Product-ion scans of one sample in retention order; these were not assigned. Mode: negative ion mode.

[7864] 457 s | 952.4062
99.0026  171
172.0077  171
320.0610  171
355.0815  171
447.0427  200
469.0479  171
529.1034  171
532.0880  171
538.9073  171
552.0786  171
563.2222  171
565.4656  171
590.1200  171
709.4919  200
732.3304  1000
772.2240  400
892.1726  200
934.3323  200

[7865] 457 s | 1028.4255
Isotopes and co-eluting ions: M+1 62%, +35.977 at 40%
46.0732  429
143.9880  429
293.0680  429
387.2377  429
437.1119  429
539.2173  429
547.2057  429
624.2567  429
637.2411  429
694.2537  429
712.2346  500
732.3000  500
767.2724  429
770.2258  429
908.3216  500
952.3264  1000
979.7822  500
1010.3467  1000

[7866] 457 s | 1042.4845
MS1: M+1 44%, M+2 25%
171.0727  428
267.1078  428
342.1177  428
385.1884  428
410.1691  428
441.1405  428
475.1792  428
527.1140  428
530.0962  428
561.4160  428
574.4704  428
581.1013  428
675.2787  500
809.1011  500
821.3712  500
878.3828  500
981.6306  500
1028.3788  1000

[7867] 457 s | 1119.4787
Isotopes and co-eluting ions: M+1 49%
52.0097  125
304.0233  125
340.0985  125
411.0946  125
425.0647  125
467.0747  125
490.0873  125
500.0304  125
527.0786  125
602.1254  125
606.6962  125
618.9661  125
663.1946  125
729.3785  125
808.2859  125
821.3108  125
1042.4420  1000
1043.3997  146

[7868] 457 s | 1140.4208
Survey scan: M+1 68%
269.1258  171
323.0269  171
371.0855  171
577.0365  171
583.1152  171
588.1826  171
608.6743  171
639.2257  171
643.1721  171
664.0671  171
676.2432  171
756.2184  171
825.4925  171
859.2543  171
916.2547  200
1092.1831  200
1119.4412  1000
1119.5540  200

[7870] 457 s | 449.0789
61.9891  1000
201.0454  500
221.9107  500
222.1389  500
223.1916  500
224.8786  500
225.0092  500
226.1828  500
226.8046  500
227.0947  1000
228.7835  500
228.9025  500
229.1301  1000
229.7517  500
273.0196  500
328.0470  500
386.2397  1000
431.1268  500

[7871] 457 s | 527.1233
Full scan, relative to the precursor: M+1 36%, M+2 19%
59.0162  125
61.9858  53
73.0335  53
86.0354  53
125.0253  53
129.0499  53
130.0560  53
131.0338  53
141.0303  53
144.0469  62
152.0659  53
156.9973  62
167.0473  62
236.0611  125
294.0791  62
326.0419  1000
449.3093  62
467.3234  62

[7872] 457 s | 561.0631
59.0162  667
60.9952  286
61.9914  333
94.0260  286
96.9564  286
101.0221  286
200.0484  333
232.9536  1000
326.0342  333
354.0439  333
359.9838  333
361.9969  1000
399.0851  667
432.1983  333
471.1103  667
487.1049  333
498.3126  333
527.0750  333

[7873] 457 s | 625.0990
61.9880  428
72.9939  500
172.9950  1000
265.1406  428
266.1576  428
270.0786  428
273.0196  1000
282.0231  428
297.1452  428
298.1587  428
305.1317  428
306.0701  500
309.0448  428
311.1557  428
526.9362  500
564.2728  500
565.0375  1000
616.1439  500

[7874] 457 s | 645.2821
61.9902  286
113.0184  333
134.0446  286
142.0485  286
175.0175  333
189.0860  286
201.0156  286
202.0749  286
211.0828  286
256.0417  286
481.0386  333
524.9670  333
565.2313  333
582.3956  1000
601.1357  333
605.6439  333
610.2038  333
627.2443  333

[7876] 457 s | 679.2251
72.9975  1000
175.0268  857
179.0638  857
186.0413  857
192.0658  857
193.0701  857
195.0572  857
208.0354  857
229.0046  857
233.0695  857
259.0480  857
293.0341  857
296.1263  1000
303.1612  857
499.1285  1000
619.2139  1000
672.2142  1000
677.0469  1000

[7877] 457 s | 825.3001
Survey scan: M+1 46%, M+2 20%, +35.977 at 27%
61.9902  250
161.0502  250
179.0449  250
323.0974  1000
341.1045  500
383.1114  250
413.1227  250
443.1436  500
485.1312  250
503.1553  1000
531.1577  500
545.1823  750
587.1839  500
665.2151  1000
679.1877  750
745.1598  250
755.7504  250
785.2746  250

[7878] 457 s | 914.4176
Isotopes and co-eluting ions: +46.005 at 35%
87.0067  429
323.0999  500
364.1150  429
372.1797  429
379.3085  429
406.1118  429
410.1233  429
447.0780  429
485.1560  429
503.1553  1000
505.1180  429
513.2039  429
524.9252  429
527.2491  429
683.0644  500
825.5040  500
870.2420  500
896.1851  500

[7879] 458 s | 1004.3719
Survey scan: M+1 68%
426.0704  429
497.2810  429
498.0303  500
502.0526  429
505.0990  429
596.1329  429
598.9360  429
610.1656  429
636.2158  429
650.6705  429
676.2610  429
738.2708  500
798.2524  500
882.3267  500
914.2261  1000
914.3323  500
941.2733  1000
960.3046  500

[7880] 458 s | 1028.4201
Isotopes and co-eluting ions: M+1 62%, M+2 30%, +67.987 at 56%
301.9830  857
388.1505  857
414.0486  857
423.7529  857
505.0106  857
508.1387  857
514.0320  857
521.1584  857
535.1878  857
638.2236  857
674.6978  857
693.1576  857
741.9830  857
760.2501  857
828.7535  857
1004.2534  1000
1004.3691  1000
1010.2432  1000

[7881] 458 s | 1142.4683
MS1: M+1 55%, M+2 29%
49.0294  857
58.9611  857
218.0381  857
257.1516  857
259.0209  857
300.0422  857
347.0504  857
425.0818  857
461.1677  857
519.2001  857
601.1426  857
610.1309  857
658.2237  857
709.2407  857
733.3114  857
746.2842  857
1028.4592  1000
1079.6880  1000

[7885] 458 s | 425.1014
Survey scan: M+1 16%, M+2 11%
61.9891  62
74.0277  62
86.0237  62
128.0334  448
143.0451  323
153.0692  83
160.0032  140
166.1005  83
169.0603  83
175.0175  219
179.0506  104
197.0544  164
210.0856  148
226.0835  83
254.0824  176
272.0777  371
304.0599  1000
306.0750  449

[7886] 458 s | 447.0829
59.0162  136
61.9880  682
128.0302  273
143.0502  136
165.0409  273
175.0156  273
231.0422  273
236.0611  273
254.0712  273
272.0916  273
294.0694  409
304.0574  409
306.0750  273
310.0486  273
326.0342  1000
328.0598  409
360.0184  273
384.2042  273

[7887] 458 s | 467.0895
71.0121  428
74.0241  428
78.9606  428
83.0136  428
85.0269  500
87.0106  1000
97.0297  500
113.0214  500
115.0096  1000
157.0149  500
193.0174  500
210.9868  500
235.0453  500
273.0150  500
324.9441  500
333.0497  1000
393.0609  500
447.0483  500

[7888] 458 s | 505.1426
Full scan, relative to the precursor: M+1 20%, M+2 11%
105.9958  31
128.0350  62
169.0640  39
175.0137  67
179.0506  31
197.0504  63
200.0444  31
226.0877  64
252.0637  31
286.0613  31
304.0599  1000

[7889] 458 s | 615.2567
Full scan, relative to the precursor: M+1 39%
41.9990  214
163.0197  250
175.0193  250
179.0468  250
197.0564  250
208.0759  214
220.0827  214
229.0876  214
286.0399  250
304.0550  1000
306.0627  250
408.1562  250
426.1603  214
427.1675  214
428.1527  214
469.3002  500
505.1148  250
534.1642  250

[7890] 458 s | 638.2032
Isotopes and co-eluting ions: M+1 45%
59.0140  857
78.9581  857
121.0103  857
137.0205  857
140.0141  1000
144.0706  857
145.9744  857
186.0509  857
202.0749  857
203.0169  857
220.0202  1000
233.0587  857
234.0596  857
275.0202  857
476.1320  1000
578.0797  1000
615.1920  1000
620.1094  1000

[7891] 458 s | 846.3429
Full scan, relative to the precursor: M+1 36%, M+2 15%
149.9900  286
260.1167  286
299.0037  286
311.1731  286
316.0658  286
459.3859  286
464.1966  286
467.1807  286
468.9532  286
472.1296  286
486.8320  286
496.1284  286
538.1602  286
545.0903  286
559.2234  286
638.1740  1000
643.2215  667
820.6216  333

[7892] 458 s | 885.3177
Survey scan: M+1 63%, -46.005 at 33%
161.0466  127
323.0974  1000
341.1071  254
413.1313  127
443.1288  127
503.1648  381
587.1942  381
605.2083  127
618.2002  127
665.2006  918
764.2619  127
764.7709  127
797.2879  127
822.5632  254
823.2767  127
825.2819  127
845.2191  127
846.2858  507

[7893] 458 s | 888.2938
61.9902  500
150.0210  214
202.0749  214
231.0080  214
240.8395  214
281.0846  214
323.0974  214
341.1045  500
383.1059  250
443.1348  250
503.1553  500
545.1724  250
587.1771  250
665.2078  1000
667.2245  250
825.2859  250
885.2804  250
885.4476  250

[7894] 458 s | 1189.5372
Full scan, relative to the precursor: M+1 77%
113.0229  429
160.0192  429
255.0780  429
281.0964  429
367.0518  429
425.0818  429
498.0491  429
503.1238  429
536.2352  429
571.1235  429
665.1897  500
693.2242  429
709.1097  429
743.0475  429
756.8982  429
757.5750  429
768.3933  429
888.2599  1000

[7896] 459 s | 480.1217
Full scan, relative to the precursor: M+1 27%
72.9928  163
111.0373  163
112.0376  326
113.0275  651
128.0399  488
130.0529  326
146.0492  1000
175.0362  163
180.0732  326
198.0757  326
212.0682  326
224.0555  326
230.0757  163
242.0735  326
260.0829  163
286.0472  163
304.0773  326
462.1736  163

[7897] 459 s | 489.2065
59.0130  333
61.9881  1000
71.0145  286
78.9607  286
101.0222  286
128.0383  333
196.0615  667
226.0520  333
257.0729  333
325.0963  333
342.1281  667
356.1574  333
415.0533  333
426.3115  333
445.1490  333
454.1513  667
471.1777  667
472.1513  667

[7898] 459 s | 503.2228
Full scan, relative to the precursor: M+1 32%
61.9903  1000
84.0463  200
101.0250  200
128.0351  200
131.0356  200
143.0368  400
145.0676  400
146.0442  400
161.0431  200
195.0475  400
221.0596  400
227.0990  400
356.1442  400
374.1482  400
440.3144  600
467.0474  400
485.1842  400
489.2943  400

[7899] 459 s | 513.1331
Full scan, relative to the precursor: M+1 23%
71.0157  48
72.9964  48
101.0278  96
113.0230  145
115.0052  145
126.0567  48
131.0356  193
157.0133  145
175.0232  273
193.0351  96
217.0413  96
319.0612  96
339.1920  48
379.1035  96
435.0606  96
451.3286  1000
453.3281  96
495.1589  96

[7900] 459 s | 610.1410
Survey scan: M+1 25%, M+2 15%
156.9992  327
175.0232  163
179.0470  163
197.0328  163
209.0441  163
225.0579  327
253.0488  327
259.0392  163
271.0566  654
272.0918  327
303.0244  327
304.0626  327
305.0533  490
306.0900  490
337.0085  327
338.0516  327
451.3315  1000
453.3161  327

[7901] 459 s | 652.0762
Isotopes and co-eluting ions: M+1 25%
72.9952  428
112.0138  428
134.0447  428
173.0025  428
179.0601  428
191.0526  428
194.9003  428
253.0443  500
271.0589  500
304.9871  500
328.0371  500
408.0231  500
426.0214  500
476.1569  500
516.9966  1000
592.0674  500
610.1348  1000
622.1553  500

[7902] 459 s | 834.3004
106.0552  286
141.0271  286
186.0663  286
194.0420  286
200.0982  286
225.0115  286
266.1623  286
313.1646  286
328.0116  286
338.0594  286
368.0166  286
398.1427  286
469.0448  286
485.1718  286
497.0056  286
652.1810  333
807.1836  333
816.2521  1000

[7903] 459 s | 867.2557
126.9988  857
180.9115  857
233.0696  857
243.1307  857
311.1683  857
380.0755  857
403.4008  857
423.1778  857
444.1207  857
461.2194  857
496.1632  857
769.2043  1000
787.2217  1000
807.0718  1000
823.2451  1000
834.1881  1000
849.3471  1000
858.2124  1000

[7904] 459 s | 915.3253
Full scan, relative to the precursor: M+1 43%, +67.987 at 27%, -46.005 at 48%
141.0137  429
304.0626  429
323.0901  429
328.1287  429
349.3163  429
380.1440  429
381.1475  429
390.0524  429
473.1748  429
489.0457  429
489.2073  429
527.0947  429
545.0743  429
582.1621  429
735.2312  500
835.2640  500
855.3043  500
867.2396  1000

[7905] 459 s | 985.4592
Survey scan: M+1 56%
61.9903  857
304.0969  857
370.0575  857
406.0498  857
440.2378  857
443.1528  857
470.1503  857
601.2291  857
614.2482  857
664.6285  857
665.2047  857
684.4723  857
694.0167  857
714.2087  857
854.2689  857
915.3021  1000
925.2565  1000
941.3128  1000

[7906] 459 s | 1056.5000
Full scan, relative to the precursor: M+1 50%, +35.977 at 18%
55.9269  286
218.0092  286
229.0133  286
327.1113  286
336.0959  286
399.0910  286
477.1418  286
513.2170  286
537.0885  286
549.1174  286
709.0690  286
744.2553  286
761.9875  286
790.1896  286
793.3808  286
826.2639  286
982.2206  333
985.4119  1000

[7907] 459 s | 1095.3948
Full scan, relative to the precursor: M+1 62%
551.0719  857
587.9781  857
757.8889  857
820.3123  857
826.2639  857
833.6484  857
851.1829  857
855.1769  857
864.2625  857
872.3167  857
873.9611  857
875.2744  857
876.8342  857
882.7365  857
931.4008  857
975.2786  1000
1056.3175  1000
1056.4591  1000

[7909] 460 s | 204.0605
59.0173  1000
76.9815  428
116.0277  428
132.0332  428

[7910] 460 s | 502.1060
61.9881  1000
136.9828  85
139.0348  85
143.0435  85
175.0361  85
179.0507  85
197.0663  85
227.0735  85
234.0424  85
237.0468  85
244.0145  85
246.0383  85
264.0457  85
267.0732  85
271.0102  85
282.0634  85
283.0579  85
290.0229  85

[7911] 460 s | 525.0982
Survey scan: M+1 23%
72.9963  250
87.0093  750
101.0264  250
113.0274  250
125.0285  250
129.0308  500
131.0339  500
157.0150  250
173.0080  750
175.0268  1000
193.0350  500
212.0252  250
235.0411  500
283.0437  500
349.0457  750
351.0545  250
403.1071  250
411.0888  250

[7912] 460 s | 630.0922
71.0157  429
163.0556  429
173.0117  500
175.0287  500
180.0543  429
182.0075  1000
192.0250  429
218.0133  429
242.0471  429
265.1476  429
280.0020  429
287.0653  429
304.0502  500
454.0523  500
516.0925  1000
547.9718  500
567.3651  500
589.6829  500

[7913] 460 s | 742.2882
71.0121  857
138.9768  857
140.0225  857
174.0428  857
175.0194  857
179.0563  857
183.0251  857
264.1051  857
274.0377  857
338.0670  857
351.1282  857
368.0947  857
371.0881  857
372.9937  857
376.7757  857
539.1584  1000
630.2432  1000
720.2829  1000

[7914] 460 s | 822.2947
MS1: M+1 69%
73.0276  286
115.0413  286
129.0196  286
142.0234  333
203.0791  286
204.0897  286
219.0520  286
237.0620  1000
240.0551  286
284.0731  286
295.0584  286
323.0243  286
323.1329  286
381.1035  333
742.1938  333
762.2704  333
781.6993  333
804.2394  333

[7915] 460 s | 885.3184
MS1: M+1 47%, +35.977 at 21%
323.0975  864
341.1072  346
351.1071  173
383.1143  173
443.1468  519
471.1349  173
503.1555  864
531.1643  346
545.1726  519
587.1705  519
605.1912  346
615.1573  173
633.2067  173
665.2117  1000
693.2281  346
797.2485  346
822.2935  346
825.2661  346

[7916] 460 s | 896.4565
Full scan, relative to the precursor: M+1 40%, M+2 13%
373.1728  250
380.0452  214
389.1480  214
392.0754  214
443.1527  250
559.2701  250
587.1262  250
592.2314  1000
665.2117  250
670.2811  214
693.1801  250
709.2820  214
711.9081  214
722.1057  214
816.7739  250
856.7554  500
878.1868  250
885.1720  250

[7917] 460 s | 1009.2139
96.9730  214
128.0366  214
193.0350  214
209.0197  214
251.0719  214
289.0688  214
348.9801  214
482.9887  214
495.0368  214
497.0775  214
545.1660  214
565.0176  214
592.2519  500
593.7953  214
595.6082  214
852.3310  250
896.4252  1000
965.3065  250

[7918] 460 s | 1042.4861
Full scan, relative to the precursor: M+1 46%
254.1161  214
351.0598  214
436.2161  214
460.0791  214
475.1974  250
498.0838  214
575.1878  214
591.2571  214
600.2576  250
615.0040  214
657.2581  250
678.1116  214
821.3548  750
878.3492  1000
998.3128  250
1009.1629  500
1009.3281  250
1024.3401  250

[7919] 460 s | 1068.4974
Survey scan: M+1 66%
95.0316  172
218.0092  172
284.0446  172
304.0624  172
348.8042  172
355.0284  172
357.3252  172
382.0285  172
389.0344  172
404.0049  172
441.2968  172
447.0603  172
821.3065  201
1012.3350  201
1028.8427  402
1042.4598  1000
1042.6005  201
1050.4153  201

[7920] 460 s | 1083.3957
231.0829  429
259.0187  429
478.0753  429
505.0486  429
586.0371  429
611.1104  429
689.1419  429
692.1703  429
755.2137  429
820.0786  429
820.2959  500
864.5225  429
884.7832  429
907.6818  429
919.3367  500
932.2198  429
1023.4002  500
1068.4417  1000

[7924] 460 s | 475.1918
59.0162  333
61.9903  1000
226.1111  333
244.1330  333
245.0979  333
284.0920  333
325.1063  667
333.0395  333
343.1061  333
360.1279  333
391.0576  333
395.0417  333
396.1821  333
412.2835  667
431.1620  333
440.1138  333
457.0938  333
458.1519  333

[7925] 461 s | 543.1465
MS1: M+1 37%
59.0119  1000
61.9870  1000
85.0256  500
87.0080  1000
113.0245  1000
157.0115  500
175.0250  500
273.0383  500
291.0266  500
325.1114  500
341.9929  500
367.1004  1000
384.1299  500
385.0863  500
412.2749  500
451.0896  500
453.0706  500
525.1121  1000

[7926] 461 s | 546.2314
61.9870  495
87.0054  56
136.9828  56
175.0213  113
313.0103  56
314.0479  56
364.1098  56
381.1446  113
385.1056  56
400.1444  56
417.1773  56
431.1649  113
483.3162  1000
484.1754  56
493.1501  56
502.1567  56
511.1687  113
528.1985  282

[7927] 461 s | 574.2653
119.0366  429
128.0382  429
160.0655  429
172.9544  429
203.0511  429
223.1119  429
240.9988  500
244.0211  429
253.9929  429
256.0936  429
257.1855  429
266.0981  429
279.0997  429
445.1844  500
483.3069  1000
511.3053  500
534.1709  1000
556.2135  1000

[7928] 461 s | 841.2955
78.9657  857
137.9995  857
179.0563  857
229.1472  857
281.0894  857
295.3482  857
316.1483  857
317.9876  857
356.1838  857
396.1234  857
418.2371  857
421.2227  857
426.0386  857
434.0820  857
574.2311  1000
615.1469  1000
721.0600  1000
823.2891  1000

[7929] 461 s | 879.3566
74.0241  857
271.0449  857
319.0585  857
334.1560  857
346.0303  857
447.0692  857
481.1405  857
512.0301  857
514.1278  857
531.3716  857
545.1562  857
557.1552  857
577.1409  857
595.1076  857
602.4804  857
676.2283  1000
760.2542  1000
841.2448  1000

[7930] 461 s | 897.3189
101.0278  429
141.0204  429
175.0231  429
191.0603  429
196.0516  429
353.1271  429
367.0574  429
427.1009  429
429.1363  429
459.9435  429
592.2245  1000
593.2373  500
760.2542  500
853.4268  500
876.5218  500
879.1282  500
879.3032  500
888.8551  500

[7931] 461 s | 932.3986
136.0042  429
175.0510  429
227.1350  429
320.9867  429
348.0959  429
366.1264  429
373.0262  429
393.0667  429
425.1283  429
496.1599  429
512.6503  429
513.0131  429
516.7089  429
818.2806  1000
818.7993  1000
892.2688  500
897.2838  1000
897.4606  500

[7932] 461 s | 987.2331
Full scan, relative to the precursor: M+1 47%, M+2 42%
201.0515  82
218.0029  82
326.0369  82
421.0468  96
501.0331  82
520.0300  82
620.2811  82
663.1292  82
782.0961  82
794.9448  82
819.3221  82
819.5997  82
825.3710  82
831.0613  82
839.3383  82
842.3048  82
907.2204  1000
932.2369  96

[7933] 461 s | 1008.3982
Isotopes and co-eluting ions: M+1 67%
154.0427  286
170.0540  286
300.0423  286
312.0017  286
332.0862  286
385.1635  286
416.0758  286
463.0983  286
499.1664  286
513.2137  286
834.2324  333
907.2416  1000
928.3450  333
948.3058  667
964.3985  333
987.1548  333
987.3801  667
987.4860  333

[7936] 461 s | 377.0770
42.0008  428
58.9946  500
61.9936  500
62.9889  428
72.9747  428
74.0228  500
78.9169  428
85.0295  500
97.0657  428
99.0445  428
103.0534  428
105.9987  428
143.0434  500
153.0656  1000
180.0731  500
212.0762  500
256.0349  500
314.1250  500

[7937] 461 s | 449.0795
61.9891  333
62.9856  286
71.0156  286
73.0275  286
78.9169  286
85.0269  333
87.0106  667
96.0149  286
114.9945  333
127.0383  286
128.0429  286
130.0448  286
140.0307  333
203.0549  333
311.1184  333
324.2173  333
368.2212  333
386.2341  1000

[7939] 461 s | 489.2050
59.0140  500
60.9940  429
61.9891  1000
85.0282  429
87.0053  429
113.0214  429
115.0021  429
124.0060  429
129.0195  429
168.0677  500
175.0156  500
226.1511  500
415.0557  1000
426.2907  1000
445.1367  500
445.2494  500
451.3251  500
471.1651  500

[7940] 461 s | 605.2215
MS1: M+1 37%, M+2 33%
87.0066  214
124.0060  214
137.0271  214
152.0034  214
156.0479  214
161.0448  250
169.0676  214
173.0024  214
179.0167  250
205.0342  214
243.0954  214
264.0159  214
273.0265  214
281.0751  214
309.0916  250
545.1591  1000
596.1705  250
605.2289  250

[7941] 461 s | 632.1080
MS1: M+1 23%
74.0265  286
115.0428  286
123.0485  286
124.0075  667
144.0638  286
151.0399  286
173.0061  1000
189.0570  286
197.0622  333
282.0325  667
331.0368  667
393.0413  333
472.1722  333
569.3849  333
588.1752  333
596.3867  667
605.2634  333
614.2720  333

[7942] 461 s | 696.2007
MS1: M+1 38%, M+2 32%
119.0304  429
156.0286  429
162.0486  429
193.0349  429
204.0313  429
205.0966  429
235.0151  429
237.0856  429
239.0653  429
282.0325  500
325.1745  500
463.1041  500
497.1524  1000
513.0605  500
529.1384  500
553.0988  500
571.1536  500
678.1954  500

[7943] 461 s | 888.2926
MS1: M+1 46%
61.9869  500
161.0537  214
341.1070  250
405.9758  214
436.1219  214
443.1406  214
447.0898  214
471.0400  214
485.1342  250
503.1489  500
587.1667  250
665.2149  1000
676.7798  214
690.2487  214
690.7361  214
693.2092  214
799.2610  250
825.2373  250

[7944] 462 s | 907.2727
59.0151  429
179.0505  429
180.0919  429
200.0026  429
234.0896  429
238.0278  429
282.0443  429
333.0880  429
341.0992  429
344.1244  429
449.0650  429
463.1132  429
627.1561  1000
665.2113  500
727.0797  500
846.2815  500
888.2513  1000
889.2862  500

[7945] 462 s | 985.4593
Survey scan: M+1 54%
61.9891  428
341.1252  428
346.8043  428
348.0302  428
352.0424  428
461.1042  500
467.0469  428
484.1782  428
489.0638  428
495.0584  428
511.2065  428
518.0734  428
614.2580  500
618.2350  500
777.2692  500
907.2114  1000
925.1658  500
941.3938  500

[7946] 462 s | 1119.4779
177.0198  140
239.0284  140
280.0559  140
313.9133  140
596.2837  140
670.9540  140
764.2889  140
777.3044  140
821.3301  140
855.3527  140
867.1850  140
913.1130  140
916.3389  327
925.2556  140
984.2952  163
985.4066  1000
1015.1398  163
1059.2828  163

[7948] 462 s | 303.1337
43.0197  857
61.9902  1000
87.0106  857
96.0466  857
96.9647  857
99.0040  857
101.0249  857
113.0214  857
116.9331  857
125.0976  857
129.0164  857
139.0414  857
144.9253  857
145.0472  1000
160.0565  857
163.0304  857
171.0726  857
174.0762  857

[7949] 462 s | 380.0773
62.9867  857
71.0227  857
78.9544  1000
81.9479  857
87.0080  1000
90.9742  857
94.0287  857
96.9730  857
102.0189  857
119.0151  857
120.0121  857
124.0389  857
131.0290  857
152.0329  857
158.0291  857
158.9225  857
164.9632  857
227.0438  1000

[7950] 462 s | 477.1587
71.0145  500
85.0269  1000
87.0106  500
101.0108  500
105.0359  500
113.0214  500
115.0021  500
121.0319  500
125.0127  500
127.0399  500
139.0397  1000
157.0237  500
165.0228  1000
167.0219  500
183.0251  1000
185.0115  500
193.0155  500
209.0257  500

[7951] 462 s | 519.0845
61.9891  667
62.9845  286
71.0145  286
72.9891  286
78.9207  286
85.0282  286
87.0106  286
96.0067  286
96.9730  286
175.0305  333
297.0435  333
370.2168  333
373.0315  667
456.3128  667
465.0447  333
475.1850  333
483.3222  1000
501.1462  333

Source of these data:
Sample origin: Haliotis discus hannai
Instrument: ABI Sciex 5600 TripleTOF
This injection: material: hepatopancreas; treatment: 31 °C acute heat for 3 hours; acclimation: 30 °C for 62 days; method: negative ion mode, HILIC; chromatography: HILIC; Acquity UPLC BEH Amide (100 x 2.1mm, 1.7µm); heat exposure: group H exposure to 31°C for 3hours
Title: Metabolomics Adaptation of Juvenile Pacific Abalone Haliotis discus hannai to Heat Stress
